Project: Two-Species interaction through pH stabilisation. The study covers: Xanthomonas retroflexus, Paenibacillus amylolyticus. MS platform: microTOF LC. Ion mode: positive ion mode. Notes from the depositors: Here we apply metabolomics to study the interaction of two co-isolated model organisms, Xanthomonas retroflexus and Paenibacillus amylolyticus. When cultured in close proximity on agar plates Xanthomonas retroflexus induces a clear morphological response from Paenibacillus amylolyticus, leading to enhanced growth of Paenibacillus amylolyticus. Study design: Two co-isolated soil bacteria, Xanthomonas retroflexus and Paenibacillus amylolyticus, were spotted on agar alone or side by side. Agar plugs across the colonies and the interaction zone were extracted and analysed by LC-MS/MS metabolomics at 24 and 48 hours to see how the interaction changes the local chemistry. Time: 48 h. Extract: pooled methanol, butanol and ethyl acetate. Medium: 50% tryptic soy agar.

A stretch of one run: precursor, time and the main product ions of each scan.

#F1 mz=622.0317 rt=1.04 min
m/z 289.946|3 331.954|4 393.971|7 413.977|3 415.972|3 475.994|5 477.986|6 540.004|15 558.016|4 622.029|100.

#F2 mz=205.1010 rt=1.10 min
m/z 115.057|54 117.061|27 118.068|100 130.067|27 132.083|29 142.067|31 143.075|82 144.083|38 146.063|56 170.063|21.

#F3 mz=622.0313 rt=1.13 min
m/z 331.955|3 393.969|5 413.975|3 415.972|2 455.989|3 475.991|4 477.989|5 540.004|15 558.015|5 622.030|100.

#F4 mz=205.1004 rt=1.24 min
m/z 115.056|46 117.061|33 118.068|100 130.067|26 132.082|29 142.068|44 143.075|55 144.081|36 146.063|67 170.064|24.

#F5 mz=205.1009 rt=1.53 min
m/z 115.057|47 117.060|28 118.067|100 130.067|25 132.082|28 142.068|34 143.074|57 144.082|32 146.063|53 170.062|15.

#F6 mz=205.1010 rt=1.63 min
m/z 115.056|48 117.061|29 118.068|100 130.068|26 132.083|30 142.068|35 143.075|62 144.082|31 146.063|64 170.063|19.

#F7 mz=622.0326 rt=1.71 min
m/z 289.951|2 331.956|2 393.970|5 413.978|3 455.992|4 475.994|4 477.988|4 540.003|17 558.012|5 622.029|100.

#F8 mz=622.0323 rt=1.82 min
m/z 269.942|3 331.954|3 393.972|3 415.973|4 455.985|3 475.994|6 477.990|5 540.003|17 558.016|5 622.029|100.

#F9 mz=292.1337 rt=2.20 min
m/z 118.068|18 130.067|15 132.082|12 136.078|13 144.082|26 146.063|62 147.067|9 159.094|18 188.073|100 189.076|13.

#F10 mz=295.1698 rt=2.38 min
m/z 91.055|28 118.066|5 119.052|58 120.078|12 136.079|100 137.081|11.

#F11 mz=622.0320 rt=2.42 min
m/z 331.955|3 393.971|4 413.978|2 415.971|3 455.992|3 475.993|4 477.991|6 540.005|16 558.014|5 622.029|100.

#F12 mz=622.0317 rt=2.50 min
m/z 331.955|3 393.972|5 413.979|3 415.976|3 455.988|3 475.996|4 477.989|5 540.005|16 558.016|5 622.031|100.

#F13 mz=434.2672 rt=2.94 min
m/z 129.105|46 147.080|37 216.135|35 227.107|23 244.133|100 254.154|21 263.142|23 297.194|31 315.204|34 353.222|23.

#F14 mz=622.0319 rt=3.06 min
m/z 393.972|6 413.977|4 415.975|3 455.987|4 475.991|5 477.992|5 540.006|17 541.004|3 558.017|4 622.031|100.

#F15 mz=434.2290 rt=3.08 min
m/z 110.074|94 129.105|63 176.120|27 207.151|23 226.124|38 235.121|18 244.131|18 251.153|34 263.141|100 355.165|18.

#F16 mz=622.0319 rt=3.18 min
m/z 331.958|3 393.970|5 413.976|3 415.973|3 455.990|3 475.993|5 477.990|6 540.004|15 558.014|5 622.030|100.

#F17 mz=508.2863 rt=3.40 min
m/z 136.079|50 155.084|43 183.152|29 217.136|51 229.157|100 233.133|28 244.168|76 252.139|27 337.225|61 365.221|28.

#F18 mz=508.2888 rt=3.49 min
m/z 136.079|35 155.085|55 183.153|30 217.136|70 233.132|25 244.169|99 252.138|31 337.225|100 338.227|21 365.220|50.

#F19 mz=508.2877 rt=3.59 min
m/z 136.079|40 155.084|46 183.152|31 217.137|53 233.133|29 240.173|22 244.169|100 252.138|26 337.224|87 365.220|45.

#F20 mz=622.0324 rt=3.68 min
m/z 229.156|3 326.206|2 331.954|3 393.969|4 455.987|3 475.993|3 477.989|6 540.006|17 558.015|5 622.030|100.

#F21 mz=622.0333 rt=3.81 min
m/z 318.181|2 331.957|3 393.973|5 415.974|3 455.988|3 475.997|3 477.987|7 540.007|19 558.014|5 622.030|100.

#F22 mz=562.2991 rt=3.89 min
m/z 120.083|32 169.135|12 217.136|11 226.158|40 245.126|15 263.143|100 326.173|17 373.226|18 389.219|18 536.282|23.

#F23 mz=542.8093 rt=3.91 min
m/z 119.083|7 169.136|14 197.133|22 230.117|29 263.142|100 264.144|15 296.198|21 331.163|9 360.194|34 361.198|10.

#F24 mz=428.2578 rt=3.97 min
m/z 169.136|27 171.116|29 197.133|40 199.111|51 263.142|54 280.169|25 296.199|36 298.179|100 369.252|19 397.245|66.

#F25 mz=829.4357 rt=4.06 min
m/z 209.094|11 226.122|20 244.133|41 323.175|9 341.184|100 342.188|20 395.228|10 434.205|24 526.270|9 673.335|12.

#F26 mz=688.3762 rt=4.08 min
m/z 116.073|22 155.083|22 169.136|99 197.129|37 310.206|15 338.139|100 339.144|14 409.208|64 437.204|62 438.207|17.

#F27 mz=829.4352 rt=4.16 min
m/z 209.095|10 226.122|22 244.133|42 323.175|9 341.185|100 342.188|20 395.231|9 434.205|21 526.270|9 673.337|9.

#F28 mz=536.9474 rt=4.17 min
m/z 120.082|20 129.105|37 169.135|26 197.131|23 217.136|29 226.159|54 240.139|24 245.132|22 263.141|100 389.202|28.

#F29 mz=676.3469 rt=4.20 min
m/z 197.132|7 209.094|10 217.137|19 226.158|28 245.131|12 263.142|100 264.143|20 326.172|10 376.170|13 389.222|11.

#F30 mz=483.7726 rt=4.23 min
m/z 169.137|58 197.132|70 263.141|100 292.132|18 296.199|73 310.142|26 360.192|42 381.218|20 395.266|30 409.208|25.

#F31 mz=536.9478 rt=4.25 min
m/z 120.082|24 129.104|43 136.080|22 169.137|21 197.130|22 217.138|31 226.157|70 240.140|24 245.130|28 263.141|100.

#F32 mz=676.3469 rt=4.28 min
m/z 120.085|9 217.137|10 226.156|25 229.108|9 263.141|100 264.144|14 326.174|15 360.189|16 376.172|19 389.222|11.

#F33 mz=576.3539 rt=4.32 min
m/z 155.084|37 231.173|27 331.197|35 342.205|54 356.204|29 390.732|100 391.232|36 404.730|83 405.229|32 410.248|29.

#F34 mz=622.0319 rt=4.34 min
m/z 269.940|3 331.956|3 393.973|4 413.980|3 415.972|3 475.995|5 477.987|7 540.005|17 558.013|4 622.031|100.

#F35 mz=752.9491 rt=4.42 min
m/z 183.150|4 211.147|6 263.141|60 264.143|10 308.200|5 360.193|100 361.197|24 638.351|5.

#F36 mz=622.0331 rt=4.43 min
m/z 331.959|3 393.969|4 413.977|3 455.984|4 475.989|3 477.991|5 540.005|16 541.003|2 558.015|5 622.029|100.

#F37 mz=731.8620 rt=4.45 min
m/z 169.134|8 197.130|7 217.136|17 226.156|34 245.122|8 263.140|100 264.147|16 326.175|8 340.134|11 389.217|7.

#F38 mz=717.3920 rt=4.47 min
m/z 169.135|22 245.117|100 310.142|26 342.183|21 381.217|37 409.209|70 410.211|21 455.265|26 508.276|31 583.325|36.

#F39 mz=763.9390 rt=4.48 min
m/z 126.057|8 183.151|13 211.147|17 263.141|53 264.145|9 360.194|100 361.197|26 707.397|18 707.898|17 708.397|8.

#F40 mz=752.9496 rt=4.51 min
m/z 211.149|5 263.142|59 264.144|10 308.200|5 360.194|100 361.196|26 638.353|5.

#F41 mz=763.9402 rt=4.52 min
m/z 183.151|10 211.148|17 263.142|49 264.145|7 308.199|5 360.194|100 361.197|24 382.177|5 707.395|14 707.895|13.

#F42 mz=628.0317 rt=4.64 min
m/z 136.079|88 169.136|34 181.099|55 197.132|24 231.174|29 258.103|15 275.105|26 292.133|100 421.176|36 510.806|16.

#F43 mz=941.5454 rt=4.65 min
m/z 136.078|34 181.098|28 197.132|18 211.147|19 231.174|18 275.105|20 292.131|100 421.171|65 422.175|17 441.307|31.

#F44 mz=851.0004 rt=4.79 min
m/z 169.136|39 183.152|15 211.147|27 231.174|40 338.138|44 409.210|55 437.204|100 438.205|19 441.308|27 550.286|26.

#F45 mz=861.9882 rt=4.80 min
m/z 169.136|35 183.151|16 211.148|17 231.173|34 338.137|36 409.209|29 437.202|49 441.306|14 500.289|17 861.988|100.

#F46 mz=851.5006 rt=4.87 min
m/z 169.136|37 183.151|19 211.146|33 231.173|47 338.137|48 409.209|63 437.203|100 438.203|24 441.306|26 550.286|22.

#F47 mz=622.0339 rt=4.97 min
m/z 331.952|3 393.972|5 413.974|3 415.970|2 455.991|3 475.995|5 477.988|5 540.006|16 558.015|5 622.030|100.

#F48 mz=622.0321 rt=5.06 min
m/z 331.954|3 351.959|3 393.973|5 415.972|4 455.992|4 475.995|4 477.988|6 540.005|15 558.016|4 622.030|100.

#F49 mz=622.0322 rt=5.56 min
m/z 331.955|3 393.972|4 413.978|2 455.987|3 475.996|4 477.987|5 540.005|15 541.009|2 558.018|4 622.031|100.

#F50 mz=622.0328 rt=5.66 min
m/z 331.955|3 393.971|4 413.976|3 415.975|3 455.987|3 475.994|4 477.989|5 540.005|14 558.017|4 622.029|100.

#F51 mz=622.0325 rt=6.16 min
m/z 331.956|3 393.972|3 413.978|2 415.970|4 455.985|4 475.990|4 477.990|7 540.005|16 558.019|5 622.029|100.

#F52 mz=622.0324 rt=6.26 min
m/z 290.931|2 331.956|4 393.968|5 415.971|3 455.991|3 475.994|4 477.990|5 540.004|17 558.016|5 622.030|100.

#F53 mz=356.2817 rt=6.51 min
m/z 96.081|20 124.076|7 142.088|32 310.277|100 311.277|23.

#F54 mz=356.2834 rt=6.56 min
m/z 96.081|10 142.090|27 310.276|100 311.278|24.

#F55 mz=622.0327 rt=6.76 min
m/z 289.947|3 331.955|3 393.970|3 415.972|3 455.989|3 475.992|4 477.989|5 540.002|14 558.016|6 622.030|100.

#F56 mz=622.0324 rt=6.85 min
m/z 331.960|3 393.972|5 413.977|3 455.990|3 475.991|3 477.990|5 540.006|16 541.004|3 558.016|6 622.029|100.

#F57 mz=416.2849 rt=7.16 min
m/z 108.082|7 154.088|16 182.083|14 184.082|14 202.092|35 368.281|7 370.279|100 371.284|14 372.278|11 416.280|14.

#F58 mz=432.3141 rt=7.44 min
m/z 172.115|14 200.110|15 218.121|54 219.124|7 246.114|8 264.126|4 386.306|100 387.310|29 432.311|8.

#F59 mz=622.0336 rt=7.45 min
m/z 331.958|3 351.964|4 393.971|5 415.968|3 455.989|3 475.989|5 477.991|8 540.003|16 558.011|5 622.030|100.

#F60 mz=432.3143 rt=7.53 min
m/z 172.116|14 200.110|12 218.120|47 219.125|4 246.115|7 386.306|100 387.309|26 432.311|11.

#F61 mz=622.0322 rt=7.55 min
m/z 287.951|3 311.950|2 393.967|4 455.987|4 475.994|5 477.993|5 540.006|16 541.005|3 558.015|4 622.029|100.

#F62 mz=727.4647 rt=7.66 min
m/z 727.461|100.

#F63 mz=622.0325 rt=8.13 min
m/z 331.956|2 393.971|4 413.976|2 415.977|2 455.988|3 475.993|5 477.990|7 540.004|16 558.014|6 622.029|100.

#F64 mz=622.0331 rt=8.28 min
m/z 331.955|4 393.970|6 413.976|5 455.984|5 475.992|5 477.989|5 540.004|16 558.015|5 619.443|6 622.029|100.

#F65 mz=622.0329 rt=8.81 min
m/z 331.958|3 393.973|4 413.974|3 415.973|3 455.990|3 475.991|3 477.992|5 540.006|15 558.014|4 622.029|100.

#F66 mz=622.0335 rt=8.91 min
m/z 331.955|2 393.970|4 413.977|2 415.971|3 455.984|3 475.999|3 477.989|4 540.003|17 558.012|4 622.029|100.

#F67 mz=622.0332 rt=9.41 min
m/z 331.956|4 393.969|4 413.976|3 415.978|3 455.987|3 475.990|4 477.986|7 540.003|16 558.014|7 622.028|100.

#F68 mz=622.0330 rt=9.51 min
m/z 289.945|3 393.968|4 413.976|3 415.974|3 455.987|3 475.990|3 477.986|6 540.004|13 558.014|5 622.028|100.

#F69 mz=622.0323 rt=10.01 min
m/z 331.953|3 393.970|5 415.972|3 455.984|6 457.983|2 475.989|5 477.990|6 540.004|16 558.015|5 622.029|100.

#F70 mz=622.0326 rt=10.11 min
m/z 331.962|3 413.976|4 415.972|3 455.987|5 477.989|7 540.004|17 558.012|6 619.096|19 620.098|13 622.030|100.

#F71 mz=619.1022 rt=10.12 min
m/z 223.064|9 331.955|12 361.034|8 393.967|16 413.978|7 475.995|14 477.990|12 540.006|37 558.011|13 619.096|100.

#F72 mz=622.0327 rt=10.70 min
m/z 289.946|3 331.955|4 393.969|4 413.978|3 415.968|3 475.991|4 477.989|5 540.002|13 558.016|5 622.028|100.

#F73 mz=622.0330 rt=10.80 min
m/z 331.954|3 393.970|5 413.979|3 415.971|3 455.987|3 475.993|4 477.991|5 540.004|15 558.015|5 622.029|100.

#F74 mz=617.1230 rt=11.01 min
m/z 223.067|11 224.067|7 225.052|12 283.050|8 299.067|14 300.064|14 301.062|12 356.071|9 357.069|13 617.119|100.

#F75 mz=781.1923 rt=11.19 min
m/z 223.068|26 285.015|25 299.065|30 300.064|21 355.073|58 356.069|49 357.070|47 359.032|31 360.031|26 781.190|100.

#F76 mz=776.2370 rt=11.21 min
m/z 223.067|28 267.001|15 281.054|24 285.014|29 299.064|49 341.019|18 355.071|100 356.071|30 357.069|21 359.029|38.

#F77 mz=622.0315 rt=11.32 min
m/z 227.201|6 331.952|5 335.222|22 393.969|8 455.992|5 475.998|8 477.989|8 540.007|26 558.023|11 622.030|100.

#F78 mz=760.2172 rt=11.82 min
m/z 223.068|25 225.049|33 239.097|36 281.054|56 299.064|100 300.065|26 341.019|31 355.071|68 359.030|53 415.039|28.

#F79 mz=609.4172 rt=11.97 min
m/z 441.231|3 609.415|100.

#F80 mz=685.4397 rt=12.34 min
m/z 685.432|100.

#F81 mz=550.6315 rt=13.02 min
m/z 298.352|5 550.629|100.

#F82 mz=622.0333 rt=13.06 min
m/z 287.951|3 331.956|3 393.971|5 413.978|4 455.990|4 475.994|4 477.988|6 540.005|15 558.016|6 622.029|100.

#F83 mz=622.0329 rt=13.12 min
m/z 331.954|4 393.972|6 413.973|3 415.975|3 455.991|3 475.995|5 477.990|6 540.006|16 558.019|7 622.030|100.

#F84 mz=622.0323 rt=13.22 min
m/z 329.965|3 351.962|4 393.975|3 413.974|3 415.971|4 475.996|5 477.993|5 540.005|19 558.015|7 622.029|100.

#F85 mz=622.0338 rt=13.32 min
m/z 289.945|2 331.955|3 393.969|4 413.978|3 455.987|4 475.993|4 477.990|5 540.005|14 558.015|4 622.030|100.

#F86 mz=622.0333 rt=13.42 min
m/z 289.944|2 393.969|4 413.978|3 415.970|3 455.986|4 475.995|4 477.989|5 540.004|15 558.013|5 622.028|100.

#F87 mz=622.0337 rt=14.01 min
m/z 331.959|3 393.976|5 413.980|3 415.978|2 455.992|3 475.994|3 477.992|5 540.008|13 558.018|5 622.033|100.
